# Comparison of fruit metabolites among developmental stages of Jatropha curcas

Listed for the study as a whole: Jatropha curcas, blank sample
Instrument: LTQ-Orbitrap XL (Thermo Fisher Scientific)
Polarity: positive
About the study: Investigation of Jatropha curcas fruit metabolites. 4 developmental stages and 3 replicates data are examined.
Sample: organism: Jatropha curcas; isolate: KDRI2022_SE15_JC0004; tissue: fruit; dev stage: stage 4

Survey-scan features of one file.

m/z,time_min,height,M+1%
1189.408,6.43,4.6e4,-
276.119,6.46,4.5e5,11
259.081,6.46,3.5e5,15
307.103,6.46,3.3e5,14
361.134,6.46,3.3e5,16
705.186,6.46,3.0e5,26
649.219,6.46,2.9e5,26
525.122,6.46,2.6e5,20
1027.358,6.46,2.3e5,53
684.256,6.46,2.3e5,19
730.298,6.46,2.0e5,32
667.230,6.46,1.5e5,27
847.294,6.46,1.3e5,-
374.166,6.46,1.2e5,-
1369.473,6.46,1.2e5,73
885.249,6.46,1.1e5,37
1046.390,6.46,1.1e5,-
1047.303,6.46,1.0e5,38
436.342,6.46,9.6e4,30
1026.373,6.46,9.5e4,-
253.071,6.46,9.2e4,-
687.175,6.46,8.5e4,-
386.166,6.46,8.4e4,-
1206.437,6.46,7.8e4,44
247.081,6.46,7.5e4,-
360.139,6.46,7.3e4,-
370.171,6.46,7.1e4,-
1072.415,6.46,7.0e4,37
277.092,6.46,6.9e4,-
550.234,6.46,6.1e4,-
527.159,6.46,6.1e4,-
666.246,6.46,5.8e4,-
1029.292,6.46,5.5e4,-
523.187,6.48,4.1e5,18
271.081,6.48,2.4e5,13
385.171,6.48,1.4e5,-
241.128,6.48,1.2e5,-
516.193,6.48,1.1e5,28
864.320,6.48,1.1e5,37
200.092,6.48,1.0e5,-
205.071,6.48,9.9e4,-
867.239,6.48,8.8e4,34
325.107,6.48,7.9e4,-
1198.416,6.48,6.4e4,-
1046.834,6.48,4.4e4,77
504.192,6.51,4.5e5,18
220.082,6.51,3.9e5,10
725.191,6.51,9.9e4,-
360.159,6.51,6.9e4,-
1227.366,6.51,5.6e4,-
1386.501,6.54,2.5e5,59
458.187,6.54,2.2e5,18
195.088,6.54,1.4e5,-
1408.434,6.54,1.4e5,45
704.214,6.54,1.3e5,46
1067.318,6.54,9.5e4,-
1046.332,6.54,8.9e4,38
166.036,6.54,7.6e4,-
525.166,6.54,7.1e4,-
846.310,6.54,6.5e4,-
580.209,6.54,6.5e4,-
712.200,6.54,6.0e4,-
1049.340,6.54,5.8e4,-
1397.469,6.54,5.8e4,-
1054.317,6.54,4.7e4,-
1324.093,6.54,4.5e4,-
367.082,6.57,2.7e5,13
593.193,6.57,2.5e5,29
707.222,6.57,2.4e5,27
709.198,6.57,1.9e5,30
533.155,6.57,1.5e5,44
362.097,6.57,1.3e5,-
211.552,6.57,9.6e4,-
875.272,6.57,7.9e4,96
354.108,6.57,7.4e4,-
541.141,6.57,7.1e4,-
1051.316,6.57,7.1e4,-
381.092,6.57,6.6e4,-
160.094,6.57,6.4e4,-
160.100,6.57,6.2e4,-
360.162,6.57,5.5e4,-
696.225,6.57,5.4e4,76
867.284,6.57,5.2e4,-
219.538,6.57,4.5e4,-
503.209,6.57,4.3e4,-
187.108,6.59,3.7e5,-
161.092,6.59,2.6e5,-
547.145,6.59,2.1e5,26
783.217,6.59,1.2e5,-
402.161,6.59,1.1e5,-
113.071,6.59,7.6e4,-
207.061,6.59,6.9e4,-
610.219,6.59,6.4e4,-
477.182,6.59,6.3e4,-
370.083,6.59,6.0e4,-
631.149,6.59,5.8e4,-
1153.034,6.59,5.6e4,-
135.065,6.63,2.6e5,-
547.235,6.63,2.6e5,-
657.245,6.63,1.8e5,-
695.201,6.63,1.7e5,-
147.022,6.63,1.7e5,-
423.090,6.63,1.6e5,-
236.113,6.63,1.5e5,-
222.097,6.63,1.5e5,-
360.186,6.63,1.5e5,-
457.077,6.63,1.3e5,-
1112.271,6.63,1.3e5,49
337.111,6.63,8.3e4,-
192.087,6.63,7.6e4,-
279.048,6.63,7.4e4,-
474.124,6.63,6.7e4,-
519.151,6.63,5.4e4,-
677.181,6.66,1.1e5,-
274.104,6.66,6.0e4,-
303.066,6.66,5.6e4,30
137.081,6.68,4.4e5,7
335.064,6.68,3.8e5,14
134.045,6.68,1.7e5,-
981.474,6.68,1.6e5,92
165.076,6.68,1.3e5,-
176.056,6.68,8.2e4,-
182.102,6.68,7.9e4,-
204.123,6.68,7.3e4,-
203.032,6.68,7.0e4,-
755.246,6.72,4.2e5,26
167.092,6.72,2.5e5,-
793.202,6.72,2.4e5,34
132.077,6.72,2.0e5,-
171.077,6.72,2.0e5,-
772.273,6.72,2.0e5,34
119.070,6.72,1.7e5,-
131.070,6.72,1.2e5,-
269.125,6.72,1.1e5,-
415.092,6.72,8.1e4,-
465.993,6.72,7.4e4,-
263.022,6.72,6.5e4,-
276.048,6.72,5.5e4,-
397.092,6.72,5.2e4,-
663.120,6.72,5.1e4,-
441.172,6.72,5.0e4,-
295.077,6.72,4.4e4,-
149.081,6.75,1.8e5,-
306.049,6.75,1.1e5,-
352.088,6.75,5.7e4,-
267.108,6.75,5.3e4,-
152.521,6.75,4.8e4,-
138.057,6.77,4.9e5,-
225.061,6.77,4.5e5,10
138.058,6.77,2.9e5,-
138.060,6.77,2.0e5,-
139.052,6.77,1.4e5,-
138.061,6.77,1.2e5,-
138.052,6.77,1.2e5,-
241.155,6.77,1.1e5,-
143.034,6.77,9.9e4,-
429.082,6.77,9.4e4,-
138.063,6.77,8.9e4,-
138.048,6.77,8.2e4,-
573.125,6.77,7.8e4,-
138.065,6.77,6.9e4,-
138.046,6.77,6.8e4,-
138.047,6.77,6.6e4,-
348.072,6.77,4.6e4,-
247.043,6.80,4.5e5,8
176.011,6.80,3.4e5,-
218.103,6.80,2.5e5,-
143.082,6.80,2.3e5,-
321.004,6.80,1.7e5,-
605.204,6.80,1.2e5,-
455.062,6.80,1.1e5,-
571.235,6.80,9.9e4,-
471.096,6.80,8.7e4,-
334.066,6.80,5.7e4,-
473.072,6.80,5.6e4,-
546.203,6.80,5.1e4,-
222.039,6.80,4.9e4,-
178.977,6.80,4.3e4,-
746.329,6.83,3.0e5,43
201.993,6.83,2.6e5,-
277.014,6.83,1.8e5,-
299.160,6.83,1.5e5,-
356.061,6.83,1.5e5,24
437.051,6.83,1.5e5,-
411.072,6.83,1.4e5,-
445.193,6.83,1.4e5,-
126.066,6.83,1.1e5,-
189.051,6.83,9.1e4,-
337.071,6.83,6.5e4,-
291.119,6.83,6.5e4,-
244.034,6.83,6.0e4,-
245.006,6.83,4.7e4,-
193.071,6.85,3.4e5,-
372.545,6.85,3.1e5,24
744.084,6.85,2.6e5,23
490.177,6.85,2.3e5,17
580.155,6.85,1.8e5,16
511.106,6.85,1.7e5,22
177.034,6.85,1.2e5,-
381.061,6.85,1.1e5,-
339.014,6.85,8.7e4,-
277.103,6.85,5.8e4,-
487.070,6.85,5.6e4,-
173.034,6.85,4.8e4,-
202.108,6.88,3.7e5,-
158.003,6.88,3.1e5,-
1139.653,6.88,2.5e5,66
818.413,6.88,2.0e5,-
235.175,6.88,5.4e4,-
829.895,6.88,5.2e4,-
275.994,6.88,5.0e4,-
887.288,6.91,2.6e5,45
130.086,6.91,2.1e5,-
272.088,6.91,1.8e5,-
904.315,6.91,1.7e5,42
925.244,6.91,1.4e5,40
441.082,6.91,1.2e5,-
291.048,6.91,1.0e5,-
325.035,6.91,1.0e5,-
459.093,6.91,9.1e4,-
213.064,6.91,7.7e4,-
365.085,6.91,7.2e4,-
295.129,6.91,6.6e4,-
517.224,6.91,5.9e4,-
444.032,6.91,5.7e4,-
228.108,6.94,4.9e5,-
129.055,6.94,4.3e5,-
233.063,6.94,2.2e5,-
918.294,6.94,1.9e5,43
939.224,6.94,1.7e5,36
235.081,6.94,1.4e5,-
281.045,6.94,1.0e5,-
901.268,6.94,1.0e5,37
735.219,6.94,5.9e4,-
232.129,6.94,5.6e4,-
578.597,6.94,4.7e4,-
101.060,6.97,4.8e5,-
206.102,6.97,4.7e5,-
385.092,6.97,3.3e5,-
164.055,6.97,2.6e5,-
415.103,6.97,1.9e5,-
131.118,6.97,1.2e5,-
130.008,6.97,7.4e4,-
344.155,6.97,7.3e4,-
341.102,6.97,7.1e4,-
324.165,6.97,6.2e4,-
150.076,6.97,6.0e4,-
202.011,6.97,5.5e4,-
1148.762,6.97,5.2e4,-
134.987,6.97,5.0e4,-
1141.659,6.97,4.9e4,-
312.071,6.97,4.7e4,-
318.130,6.97,4.6e4,-
355.082,7.00,4.0e5,-
325.071,7.00,2.0e5,-
203.053,7.00,1.6e5,-
260.017,7.00,1.6e5,-
295.024,7.00,1.5e5,-
151.060,7.00,1.2e5,-
189.016,7.00,7.1e4,-
404.140,7.00,5.5e4,-
208.191,7.00,5.2e4,-
399.072,7.00,4.9e4,-
188.067,7.03,4.1e5,-
295.102,7.03,2.7e5,-
543.132,7.03,2.5e5,-
236.149,7.03,1.5e5,-
133.050,7.03,1.3e5,-
337.090,7.03,1.2e5,-
302.110,7.03,1.0e5,-
328.321,7.03,9.3e4,-
238.639,7.03,8.9e4,-
319.161,7.03,7.0e4,-
217.118,7.06,3.8e5,-
447.171,7.06,3.6e5,-
325.043,7.06,3.0e5,-
210.061,7.06,3.0e5,-
348.140,7.06,2.7e5,-
485.127,7.06,2.3e5,-
464.188,7.06,2.1e5,-
314.108,7.06,2.1e5,-
315.129,7.06,1.7e5,-
219.098,7.06,1.7e5,-
309.040,7.06,1.5e5,-
335.038,7.06,1.5e5,-
118.050,7.06,1.4e5,-
299.134,7.06,1.2e5,-
497.148,7.06,1.2e5,-
289.060,7.06,1.1e5,-
313.113,7.06,1.0e5,-
130.602,7.06,9.6e4,-
190.144,7.06,9.4e4,-
158.081,7.06,8.4e4,-
167.045,7.06,6.6e4,-
323.098,7.09,4.8e5,-
339.092,7.09,4.7e5,-
178.108,7.09,4.6e5,-
356.119,7.09,4.6e5,-
153.076,7.09,4.4e5,-
165.076,7.09,4.3e5,-
310.150,7.09,4.2e5,-
300.129,7.09,4.1e5,-
244.093,7.09,4.1e5,-
305.087,7.09,4.0e5,-
177.076,7.09,3.6e5,-
129.102,7.09,3.6e5,-
683.144,7.09,3.3e5,32
249.072,7.09,3.3e5,-
285.118,7.09,3.1e5,-
160.061,7.09,3.0e5,-
145.061,7.09,2.9e5,-
287.076,7.09,2.7e5,-
189.076,7.09,2.6e5,-
131.070,7.09,2.6e5,-
204.123,7.09,2.5e5,-
175.060,7.09,2.5e5,-
321.059,7.09,2.5e5,-
275.070,7.09,2.4e5,-
377.048,7.09,2.4e5,-
124.039,7.09,2.4e5,-
278.124,7.09,2.2e5,-
164.092,7.09,2.2e5,-
645.188,7.09,2.1e5,-
277.103,7.09,2.0e5,-
149.081,7.09,2.0e5,-
178.071,7.09,1.9e5,-
179.055,7.09,1.9e5,-
368.155,7.09,1.8e5,-
444.172,7.09,1.8e5,-
211.081,7.09,1.7e5,-
357.129,7.09,1.7e5,-
233.042,7.09,1.7e5,-
291.130,7.09,1.6e5,-
200.140,7.09,1.5e5,-
286.150,7.09,1.5e5,-
627.177,7.09,1.5e5,-
624.235,7.09,1.5e5,-
308.146,7.09,1.5e5,-
107.070,7.09,1.5e5,-
283.103,7.09,1.5e5,-
479.140,7.09,1.4e5,-
222.097,7.09,1.4e5,-
157.050,7.09,1.3e5,-
742.262,7.09,1.2e5,-
326.108,7.09,1.2e5,-
457.156,7.09,1.2e5,-
465.101,7.09,1.1e5,-
857.278,7.09,1.1e5,-
203.103,7.09,1.1e5,-
187.108,7.09,1.1e5,-
316.160,7.09,1.0e5,-
354.140,7.09,1.0e5,-
112.051,7.09,9.6e4,-
230.006,7.09,9.5e4,-
342.140,7.09,9.2e4,-
915.284,7.09,9.0e4,-
211.012,7.09,8.8e4,-
337.113,7.09,7.5e4,-
162.076,7.09,6.9e4,-
448.167,7.09,6.6e4,-
113.060,7.09,6.1e4,-
159.065,7.09,6.1e4,-
151.097,7.09,5.7e4,-
132.102,7.09,5.5e4,-
262.092,7.09,5.0e4,-
212.113,7.09,4.6e4,-
255.050,7.09,4.6e4,-
220.118,7.12,4.4e5,-
135.029,7.12,4.4e5,-
230.990,7.12,4.4e5,-
344.134,7.12,4.2e5,-
797.257,7.12,2.1e5,-
269.123,7.12,1.9e5,-
351.092,7.12,1.7e5,-
161.045,7.12,1.7e5,-
123.055,7.12,1.7e5,-
173.092,7.12,1.6e5,-
175.024,7.12,1.5e5,-
193.035,7.12,1.5e5,-
360.141,7.12,1.2e5,-
233.113,7.12,1.1e5,-
186.076,7.12,1.1e5,-
259.022,7.12,9.3e4,-
113.023,7.12,8.9e4,-
142.086,7.12,8.8e4,-
205.071,7.12,8.5e4,-
206.048,7.12,8.2e4,-
144.605,7.12,7.1e4,-
541.616,7.12,6.6e4,-
276.048,7.12,6.5e4,-
230.114,7.12,5.6e4,-
833.197,7.12,4.9e4,-
190.108,7.12,4.7e4,-
148.061,7.15,4.4e5,-
130.086,7.15,3.5e5,-
188.092,7.15,2.7e5,-
1102.700,7.15,2.7e5,-
197.048,7.15,2.2e5,-
346.125,7.15,2.0e5,-
192.123,7.15,1.9e5,-
